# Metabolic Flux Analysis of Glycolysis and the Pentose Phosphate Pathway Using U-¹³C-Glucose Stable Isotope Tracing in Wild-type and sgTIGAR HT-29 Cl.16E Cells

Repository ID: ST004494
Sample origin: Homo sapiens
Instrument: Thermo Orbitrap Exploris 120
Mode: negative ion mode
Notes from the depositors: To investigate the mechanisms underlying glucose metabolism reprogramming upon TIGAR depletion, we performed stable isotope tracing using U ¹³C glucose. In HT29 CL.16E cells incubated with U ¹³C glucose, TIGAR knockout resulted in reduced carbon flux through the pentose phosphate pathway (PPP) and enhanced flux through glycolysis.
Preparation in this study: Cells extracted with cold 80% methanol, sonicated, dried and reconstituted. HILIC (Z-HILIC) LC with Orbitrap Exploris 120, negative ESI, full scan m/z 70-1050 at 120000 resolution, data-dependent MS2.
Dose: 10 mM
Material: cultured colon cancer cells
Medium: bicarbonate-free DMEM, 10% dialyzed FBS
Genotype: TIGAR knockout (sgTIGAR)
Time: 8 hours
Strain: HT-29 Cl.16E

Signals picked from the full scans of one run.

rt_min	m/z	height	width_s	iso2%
3.67	190.8593	3.1e5	3	-
3.68	119.9470	1.5e6	1	-
3.68	219.8454	7.6e5	2	-
3.68	257.8192	7.5e5	2	-
3.68	255.8221	6.9e5	2	-
3.68	221.8424	5.4e5	2	-
3.68	261.8924	1.9e5	2	-
3.68	285.0015	8.5e5	4	-
3.68	259.8162	2.8e5	2	-
3.68	245.0433	1.8e5	4	-
3.69	309.9411	8.0e5	1	-
3.69	121.9441	5.4e5	4	-
3.69	311.9382	5.0e5	2	-
3.69	119.9470	1.6e6	2	-
3.69	146.9660	1.3e6	3	-
3.69	88.0404	2.9e5	9	-
3.70	105.0378	1.5e6	1	-
3.70	217.0030	6.7e5	11	-
3.70	123.0484	1.7e6	1	-
3.70	82.9541	1.0e6	4	-
3.70	116.9725	8.4e5	2	-
3.70	179.0561	7.3e5	7	-
3.70	436.0717	3.8e5	2	-
3.70	221.0459	2.0e5	3	-
3.70	280.9786	1.9e5	2	-
3.71	164.0717	4.8e5	6	-
3.71	305.0231	2.8e5	2	-
3.71	223.0200	2.8e5	2	-
3.71	143.9915	2.4e5	2	-
3.71	225.0542	1.9e5	3	-
3.71	201.0255	1.4e6	10	-
3.71	156.9909	9.1e5	1	-
3.71	223.0570	5.8e5	2	-
3.71	118.9695	3.6e5	3	-
3.71	221.0594	2.6e5	2	-
3.71	565.2290	2.1e5	3	-
3.72	136.0517	7.1e5	2	-
3.72	132.9464	4.1e5	1	-
3.72	377.1387	2.5e5	2	-
3.72	253.1445	1.9e5	3	-
3.72	296.9525	1.8e5	2	-
3.72	377.1458	1.3e6	2	-
3.72	372.1221	3.7e5	2	-
3.72	367.1053	3.1e5	2	-
3.72	209.1547	2.9e5	15	-
3.72	72.9931	2.2e5	2	-
3.72	407.0958	2.0e5	1	-
3.72	412.1127	1.8e5	1	-
3.73	413.1159	1.4e6	1	-
3.73	90.0188	8.1e5	2	-
3.73	118.0510	7.8e5	2	-
3.73	112.9856	7.2e5	2	-
3.73	389.0852	6.8e5	1	-
3.73	85.0043	5.7e5	12	-
3.73	75.0088	5.6e5	2	-
3.73	394.1019	4.9e5	1	-
3.73	184.0729	4.2e5	2	-
3.73	248.0719	4.0e5	3	-
3.73	275.1080	3.3e5	1	-
3.73	119.0350	3.0e5	3	-
3.73	108.9020	2.7e5	2	-
3.73	278.1180	2.5e5	2	-
3.73	83.0251	2.5e5	2	-
3.73	161.0455	2.4e5	4	-
3.73	110.8990	1.8e5	2	-
3.73	167.0657	1.8e6	4	-
3.73	455.1629	1.0e6	1	-
3.73	179.0561	8.7e5	3	-
3.73	269.0794	7.5e5	2	-
3.73	100.0306	7.0e5	3	-
3.73	154.0623	6.4e5	3	-
3.73	286.1039	6.2e5	1	-
3.73	316.1214	5.8e5	2	-
3.73	333.0776	5.2e5	1	-
3.73	91.0311	3.8e5	3	-
3.73	101.0244	3.6e5	4	-
3.73	85.0295	3.0e5	4	-
3.73	361.1349	2.8e5	1	-
3.73	87.0088	2.3e5	3	-
3.73	316.1148	1.9e5	2	-
3.73	74.9998	1.9e5	2	-
3.73	234.9758	1.9e5	28	-
3.73	255.0899	1.8e5	2	-
3.73	752.8403	1.8e5	2	-
3.73	285.1076	1.8e5	1	-
3.74	149.0551	1.2e6	3	-
3.74	76.0396	7.8e5	2	-
3.74	87.0273	7.1e5	2	-
3.74	71.0139	5.5e5	2	-
3.74	113.0244	4.7e5	3	-
3.74	371.1597	3.7e5	2	-
3.74	102.0463	2.8e5	3	-
3.74	131.0445	2.8e5	3	-
3.74	117.0379	2.2e5	3	-
3.74	103.0222	2.1e5	3	-
3.74	136.0518	9.0e5	2	-
3.74	183.0606	2.5e5	1	-
3.74	77.0155	2.3e5	2	-
3.75	157.9942	1.1e6	1	-
3.75	320.9970	3.3e5	3	-
3.75	418.9740	2.7e5	4	-
3.75	172.0010	1.9e5	2	-
3.76	312.9266	2.0e5	9	-
3.77	238.9939	1.7e6	2	-
3.78	152.9958	1.3e6	2	-
3.78	250.9729	2.4e5	2	-
3.79	134.9434	6.9e5	6	-
3.79	916.7622	3.3e5	6	-
3.79	232.9207	2.0e5	5	-
3.79	152.9959	1.3e6	3	-
3.79	396.9794	3.3e5	8	-
3.79	494.9566	2.7e5	8	-
3.79	328.9005	1.6e6	6	-
3.79	436.9458	6.4e5	10	-
3.79	722.8060	5.5e5	5	-
3.79	142.9752	4.5e5	7	-
3.79	337.9744	3.8e5	11	-
3.79	159.9654	3.7e5	6	-
3.79	687.8141	3.6e5	6	-
3.79	352.9301	3.0e5	3	-
3.80	428.8748	7.0e5	6	-
3.80	828.8541	4.4e5	8	-
3.80	724.8042	2.5e5	5	-
3.80	257.9694	2.5e5	5	-
3.80	230.9234	5.4e5	6	-
3.80	943.8082	3.8e5	5	-
3.80	490.8570	3.5e5	9	-
3.80	926.8311	2.7e5	7	-
3.81	524.8544	8.4e5	6	-
3.81	720.8085	6.2e5	6	-
3.81	201.0710	4.8e5	6	-
3.81	330.8979	8.2e5	6	-
3.81	982.7402	6.7e5	7	-
3.81	944.8031	5.4e5	4	-
3.81	981.7448	3.3e5	6	-
3.81	338.9291	3.3e5	6	-
3.81	299.0025	3.2e5	9	-
3.81	1022.8093	2.4e5	5	-
3.81	920.7587	1.9e5	4	-
3.82	408.9113	8.5e5	7	-
3.82	1040.7817	7.4e5	4	-
3.82	818.7853	5.9e5	5	-
3.82	924.8327	4.2e5	7	-
3.82	820.7834	3.8e5	6	-
3.82	918.7602	3.6e5	5	-
3.82	788.7846	3.2e5	6	-
3.82	690.8075	2.6e5	6	-
3.82	355.9194	2.5e5	4	-
3.82	256.9722	2.3e5	4	-
3.82	652.8709	1.7e5	5	-
3.82	728.8790	1.4e6	8	47
3.82	649.8772	1.3e6	5	-
3.82	426.8774	1.2e6	6	-
3.82	748.8488	1.2e6	4	-
3.82	552.8944	1.0e6	5	-
3.82	688.8089	1.0e6	7	-
3.82	846.8261	9.7e5	5	20
3.82	1038.7833	9.7e5	4	-
3.82	506.8883	6.6e5	8	-
3.82	624.8289	5.5e5	6	-
3.82	435.9513	5.1e5	9	-
3.82	526.8520	5.0e5	6	-
3.82	410.9097	2.8e5	5	-
3.82	606.8629	2.7e5	6	-
3.82	312.9325	2.5e5	7	-
3.82	984.7386	2.5e5	5	-
3.83	128.0354	1.4e6	5	-
3.83	203.0866	1.4e6	6	-
3.83	588.8340	1.3e6	7	52
3.83	71.8755	8.4e5	5	-
3.83	356.9411	8.4e5	5	-
3.83	436.9062	2.8e5	4	-
3.83	139.9756	2.8e5	5	-
3.83	430.8728	2.7e5	5	-
3.83	82.9839	2.0e5	5	-
3.83	650.8716	1.4e6	5	-
3.83	980.7416	1.2e6	6	-
3.83	622.8314	7.2e5	6	-
3.83	534.9227	5.4e5	9	-
3.83	82.7619	4.9e5	5	-
3.83	335.9296	2.9e5	1	-
3.83	508.8866	2.5e5	7	-
3.83	93.6484	2.4e5	5	-
3.83	433.9064	2.3e5	2	-
3.83	1042.7806	2.2e5	4	-
3.83	1016.7364	2.0e5	5	-
3.83	632.8602	2.0e5	4	-
3.83	732.8761	1.8e5	4	-
3.84	784.7880	1.7e6	7	63
3.84	882.7649	1.3e6	7	76
3.84	632.8997	7.1e5	9	-
3.84	845.8311	7.0e5	5	-
3.84	1039.7861	3.7e5	4	-
3.84	72.0975	3.4e5	5	-
3.84	203.0822	3.3e5	5	-
3.84	886.7618	3.3e5	6	-
3.84	544.9040	2.4e5	3	-
3.84	822.7815	2.3e5	2	-
3.84	689.8125	2.1e5	6	-
3.84	626.8269	1.9e5	5	-
3.84	983.7431	1.8e5	6	-
3.84	740.8579	1.8e5	2	-
3.84	310.9344	9.0e5	8	-
3.84	158.9950	8.0e5	2	-
3.84	446.9268	3.0e5	2	-
3.84	120.0316	2.6e5	134	-
3.84	392.8800	2.1e5	14	-
3.84	826.8560	8.1e5	8	-
3.84	604.8653	5.4e5	7	-
3.84	156.0060	4.5e5	2	-
3.84	250.9728	2.7e5	2	-
3.84	642.8807	2.2e5	2	-
3.85	533.9283	3.0e5	9	-
3.86	168.9894	3.6e5	22	-
3.86	827.8591	1.8e5	7	-
3.86	338.9690	6.1e5	10	-
3.86	352.9615	1.8e5	6	-
3.87	156.9959	3.7e5	5	-
3.88	964.7678	3.0e5	6	-
3.88	203.0231	2.2e5	11	-
3.88	866.7909	3.5e5	6	-
3.89	614.9279	3.6e5	4	31
3.89	768.8141	4.1e5	6	55
3.89	868.7894	1.9e5	5	-
3.90	201.0255	1.4e6	9	-
3.90	670.8372	4.8e5	7	-
3.90	712.9051	2.6e5	4	40
3.90	320.9970	8.1e5	5	-
3.90	418.9740	6.8e5	4	-
3.90	235.9737	2.7e5	7	-
3.91	167.0657	5.5e5	3	-
3.91	516.9510	3.3e5	5	23
3.91	89.0429	2.3e5	4	-
3.91	672.8352	2.2e5	7	-
3.91	265.0427	2.0e5	2	-
3.91	85.0295	2.9e5	2	-
3.91	74.0239	2.4e5	4	-
3.92	118.0412	5.0e5	3	-
3.92	399.1507	4.6e5	2	-
3.92	223.0200	4.5e5	5	-
3.92	113.0244	3.9e5	3	-
3.92	572.8601	2.8e5	9	-
3.92	405.1709	1.7e5	2	-
3.92	159.9654	5.5e5	13	-
3.92	118.0510	4.9e5	4	-
3.92	161.0455	4.0e5	3	-
3.93	89.0244	1.0e6	13	-
3.93	298.1296	1.8e5	8	-
3.93	221.0307	1.1e6	3	-
3.93	119.0170	4.9e5	4	-
3.93	112.0517	4.2e5	21	-
3.93	202.0263	2.0e5	28	-
3.93	88.0404	1.9e5	4	-
3.94	92.0345	1.1e6	9	-
3.94	83.0251	2.3e5	9	-
3.94	242.0435	6.1e5	2	-
3.94	134.0473	3.4e5	17	-
3.94	752.8401	2.4e5	7	-
3.94	850.8171	1.7e5	6	-
3.95	223.0283	5.0e5	19	-
3.97	173.0568	2.2e5	4	-
3.98	112.9225	2.5e5	13	-
3.98	654.8632	2.3e5	9	42
3.99	85.0043	5.7e5	8	-
3.99	154.9474	2.6e5	4	-
4.01	130.0510	2.0e5	1	-
4.02	162.9399	3.0e5	9	-
4.02	172.9579	2.3e5	10	-
4.02	116.9725	3.4e5	9	-
4.03	154.9474	3.5e5	2	-
4.04	154.0623	3.3e5	9	-
4.04	228.0280	2.6e5	3	-
4.05	231.0025	3.4e5	3	-
4.05	212.0540	6.3e5	3	-
4.06	215.0286	9.0e5	3	-
4.06	188.0096	1.8e5	3	-
4.07	116.9725	4.0e5	2	-
4.07	305.0231	2.1e5	13	-
4.07	88.0404	1.9e5	7	-
4.08	116.9725	4.3e5	1	-
4.08	143.9915	4.1e5	9	-
4.09	119.9470	1.7e5	7	-
4.09	167.0210	7.6e5	1	-
4.09	146.9660	7.4e5	6	-
4.09	75.0088	3.7e5	4	-
4.10	224.0209	5.6e5	2	-
4.10	126.0032	4.4e5	1	-
4.10	194.9059	2.2e5	6	-
4.10	300.0395	1.8e5	2	-
4.10	91.0504	9.7e5	1	-
4.10	125.0107	4.4e5	1	-
4.10	221.9844	2.2e5	2	-
4.10	220.0075	1.9e5	2	-
4.11	79.9573	6.8e5	1	-
4.11	224.9589	5.5e5	2	-
4.11	215.0398	2.3e5	1	-
4.11	286.0400	5.3e5	2	-
4.11	181.9660	2.3e5	2	-
4.11	282.0266	1.9e5	2	-
4.11	92.0345	1.0e6	3	-
4.11	202.0788	6.9e5	1	-
4.11	466.1235	2.0e5	4	-
4.12	596.9450	4.7e5	3	-
4.12	449.9485	2.3e5	3	-
4.12	743.9417	2.2e5	3	-
4.12	134.8947	1.3e6	1	-
4.12	580.9712	5.8e5	4	-
4.12	433.9745	5.8e5	3	-
4.12	90.0470	5.1e5	1	-
4.12	574.9632	3.3e5	3	-
4.13	537.0073	5.0e5	2	-
4.13	411.9925	3.7e5	2	-
4.13	221.9659	2.6e5	4	-
4.13	117.0194	2.6e5	4	-
4.13	199.0386	2.2e5	2	-
4.13	249.0220	1.7e6	2	-
4.13	77.0155	1.6e6	4	-
4.13	75.0088	8.0e5	4	-
4.13	136.8917	6.2e5	2	-
4.13	396.0186	4.2e5	2	-
4.13	121.0328	4.1e5	4	-
4.13	138.0400	3.9e5	5	-
4.13	253.1446	2.7e5	4	-
4.13	809.0185	2.6e5	2	-
4.13	787.0362	2.4e5	2	-
4.13	81.9532	2.3e5	3	-
4.13	749.0808	2.1e5	2	-
4.13	771.0625	1.9e5	2	-
4.13	624.0659	1.8e5	2	-
4.13	229.9876	1.7e5	2	-
4.14	134.8947	1.9e6	2	-
4.14	499.0515	7.1e5	2	16
4.14	558.9893	6.4e5	3	21
4.14	133.0143	4.0e5	3	-
4.14	374.0367	3.7e5	2	-
4.14	630.1210	3.6e5	2	-
4.14	543.0152	3.1e5	3	-
4.14	158.9391	2.3e5	3	-
4.14	205.9221	1.9e5	2	-
4.14	777.1172	1.8e5	2	-
4.14	105.0194	1.7e5	2	-
4.14	662.0220	1.7e5	2	-
4.14	125.0068	9.4e5	3	-
4.14	293.0328	7.8e5	4	-
4.14	521.0332	4.9e5	2	-
4.14	209.1547	4.6e5	4	-
4.14	125.0045	4.2e5	3	-
4.14	179.0561	3.4e5	12	-
4.14	505.1063	3.2e5	2	-
4.14	135.8948	2.5e5	2	-
4.14	106.9809	1.8e5	2	-
4.14	93.0547	1.8e5	2	-
4.14	191.0198	1.8e5	2	-
4.15	90.0471	8.7e5	3	-
4.15	112.0517	7.4e5	4	-
4.15	89.0438	5.6e5	4	-
4.15	116.9286	5.6e5	9	-
4.15	268.0940	3.0e5	2	-
4.15	755.1354	1.8e5	2	-
4.15	130.0622	1.5e6	3	-
4.15	418.0006	6.3e5	3	-
4.15	299.0876	3.0e5	2	-
4.15	602.9999	2.1e5	3	-
4.15	256.2363	2.0e5	14	-
4.16	424.0554	3.6e5	2	-
4.16	587.0258	3.4e5	2	-
4.16	440.0294	3.0e5	3	-
4.16	564.9972	2.9e5	3	-
4.16	164.0717	2.3e5	5	-
4.16	272.0032	2.1e5	2	-
4.16	727.9676	2.1e5	3	-
4.16	283.1137	1.1e6	2	-
4.16	442.1332	8.5e5	2	-
4.16	364.0919	8.4e5	2	-
4.16	283.2643	3.7e5	21	-
4.16	112.9856	2.9e5	11	-
4.16	577.1065	2.1e5	1	-
4.16	298.1297	2.1e5	5	-
4.16	235.0370	2.0e5	2	-
4.16	160.9355	1.9e5	3	-
4.16	571.0518	1.8e5	2	-
4.16	593.0807	1.7e5	2	-
4.16	374.0940	7.9e5	2	-
4.16	146.9660	5.9e5	1	-
4.16	347.0750	5.7e5	1	-
4.16	358.1119	5.2e5	1	-
4.16	286.0400	4.0e5	1	-
4.16	224.0209	4.0e5	1	-
4.16	275.0540	3.8e5	1	-
4.16	380.1142	2.6e5	1	-
4.16	353.0952	2.5e5	1	-
4.16	188.0209	2.3e5	1	-
4.16	302.0729	1.8e5	1	-
4.17	239.0773	1.7e6	1	-
4.17	149.0456	1.4e6	1	-
4.17	89.0244	1.4e6	4	-
4.17	280.0836	1.2e6	1	-
4.17	72.0091	8.9e5	1	-
4.17	167.0657	8.4e5	1	-
4.17	281.0216	8.2e5	1	-
